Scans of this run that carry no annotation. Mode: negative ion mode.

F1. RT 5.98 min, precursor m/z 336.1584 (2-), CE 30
61.130 (17); 71.012 (18); 75.007 (192); 85.028 (94); 96.959 (303); 108.263 (14); 112.015 (75); 113.023 (34); 116.964 (15); 167.451 (20); 184.451 (15); 311.128 (19); 336.158 (999); 395.189 (20); 463.283 (22); 479.282 (67); 497.291 (134)

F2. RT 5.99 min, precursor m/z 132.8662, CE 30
53.006 (13); 58.890 (15); 83.055 (15); 101.944 (15); 132.866 (999)

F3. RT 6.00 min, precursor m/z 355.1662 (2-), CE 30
59.012 (85); 61.833 (47); 71.012 (80); 73.775 (50); 75.007 (70); 85.028 (208); 99.007 (63); 113.023 (442); 173.907 (54); 175.023 (54); 176.823 (49); 182.839 (49); 197.372 (326); 202.317 (60); 267.150 (999); 267.651 (179); 355.169 (53); 528.564 (50); 535.309 (873); 536.313 (79); 576.511 (55)

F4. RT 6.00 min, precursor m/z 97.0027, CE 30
84.857 (221); 97.003 (999)

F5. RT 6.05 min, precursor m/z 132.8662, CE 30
75.007 (12); 79.546 (12); 89.439 (11); 99.033 (11); 132.866 (999)

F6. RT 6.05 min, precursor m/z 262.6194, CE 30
74.023 (170); 96.958 (43); 127.050 (131); 145.060 (999)

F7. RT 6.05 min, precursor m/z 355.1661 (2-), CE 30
59.012 (86); 85.028 (233); 93.625 (65); 99.006 (68); 102.819 (62); 113.023 (489); 178.901 (63); 198.695 (140); 198.716 (254); 267.150 (636); 267.653 (94); 389.002 (62); 446.062 (73); 535.308 (999); 536.320 (71)

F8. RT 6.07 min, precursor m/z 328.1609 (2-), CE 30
57.033 (23); 58.527 (19); 59.012 (25); 75.007 (319); 85.028 (185); 90.073 (21); 96.958 (399); 101.890 (19); 104.704 (20); 113.023 (29); 131.224 (20); 132.302 (20); 140.008 (32); 141.894 (86); 239.907 (22); 247.835 (22); 284.927 (34); 319.155 (30); 328.161 (999); 329.709 (22); 481.299 (280); 482.298 (24); 509.292 (29); 543.360 (26); 581.315 (79)

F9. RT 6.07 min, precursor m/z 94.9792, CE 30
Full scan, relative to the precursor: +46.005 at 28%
76.968 (57); 79.956 (645); 94.979 (999)

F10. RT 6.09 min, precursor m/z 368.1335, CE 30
59.012 (30); 93.033 (46); 119.049 (999); 134.036 (81); 135.039 (60); 173.044 (154); 174.047 (108); 188.070 (62); 191.055 (239); 192.058 (160); 193.049 (194); 194.053 (260); 368.133 (61)

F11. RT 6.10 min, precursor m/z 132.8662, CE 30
98.446 (15); 103.163 (14); 132.866 (999)

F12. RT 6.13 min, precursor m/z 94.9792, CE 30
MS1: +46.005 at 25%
56.697 (20); 76.969 (43); 79.956 (594); 84.377 (19); 94.979 (999)

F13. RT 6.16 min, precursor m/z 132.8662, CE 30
73.970 (16); 88.237 (14); 132.866 (999)

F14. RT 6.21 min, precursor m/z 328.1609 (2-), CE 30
54.215 (23); 57.033 (27); 57.822 (20); 59.012 (32); 71.012 (102); 72.066 (18); 75.007 (417); 79.956 (22); 85.028 (184); 113.023 (104); 113.199 (18); 141.893 (27); 143.993 (21); 328.161 (999); 463.287 (206); 481.298 (347); 482.296 (28); 581.314 (82)

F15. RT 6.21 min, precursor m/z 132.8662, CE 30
54.846 (12); 58.312 (12); 58.870 (13); 61.704 (12); 95.775 (12); 132.866 (999)

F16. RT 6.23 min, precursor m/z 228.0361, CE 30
59.956 (45); 82.028 (71); 97.003 (385); 114.029 (128); 140.008 (420); 142.024 (689); 184.116 (999); 185.031 (316); 191.108 (52); 201.111 (100)

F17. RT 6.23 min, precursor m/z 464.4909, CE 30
74.023 (999); 402.300 (91)

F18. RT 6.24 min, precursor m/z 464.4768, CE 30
74.023 (999); 402.300 (94)

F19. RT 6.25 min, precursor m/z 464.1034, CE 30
74.023 (999); 402.299 (91)

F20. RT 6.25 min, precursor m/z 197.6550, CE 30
56.062 (639); 96.124 (810); 166.107 (742); 182.188 (999); 195.241 (662)

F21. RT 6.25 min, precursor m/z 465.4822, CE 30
74.023 (999); 75.027 (77); 403.303 (91)

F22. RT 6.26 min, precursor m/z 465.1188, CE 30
74.023 (999); 75.026 (84); 403.303 (120)

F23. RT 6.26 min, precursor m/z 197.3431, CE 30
55.101 (821); 75.459 (837); 105.233 (999); 130.721 (892); 138.527 (893)

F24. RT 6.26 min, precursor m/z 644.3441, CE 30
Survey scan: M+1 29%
58.759 (21); 59.778 (20); 60.227 (20); 71.594 (27); 101.407 (21); 104.585 (20); 109.426 (22); 119.671 (21); 161.099 (20); 466.127 (26); 644.345 (999)

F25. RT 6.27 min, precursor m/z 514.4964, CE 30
514.097 (7); 514.282 (999); 514.426 (7); 514.461 (7)

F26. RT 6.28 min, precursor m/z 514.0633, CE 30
514.139 (5); 514.282 (999); 514.427 (6); 514.466 (9)

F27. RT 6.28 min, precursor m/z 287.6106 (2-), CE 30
66.066 (19); 89.042 (16); 96.958 (126); 133.540 (18); 164.195 (18); 227.898 (17); 287.611 (999); 388.779 (17); 389.381 (17); 458.990 (18); 478.262 (85)

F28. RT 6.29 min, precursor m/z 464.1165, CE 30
74.023 (999); 116.072 (41); 402.300 (100)

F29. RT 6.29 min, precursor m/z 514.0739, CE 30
57.142 (999); 57.145 (342); 128.567 (297)

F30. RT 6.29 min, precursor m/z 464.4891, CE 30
74.023 (999); 116.072 (34); 402.300 (90)

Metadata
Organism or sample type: Homo sapiens
Instrument: Thermo Q Exactive Plus Orbitrap
Time: time point 11
Material: jejunum lumen supernatant
Method: HILIC, negative mode
Sample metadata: factor: Time point 11
Data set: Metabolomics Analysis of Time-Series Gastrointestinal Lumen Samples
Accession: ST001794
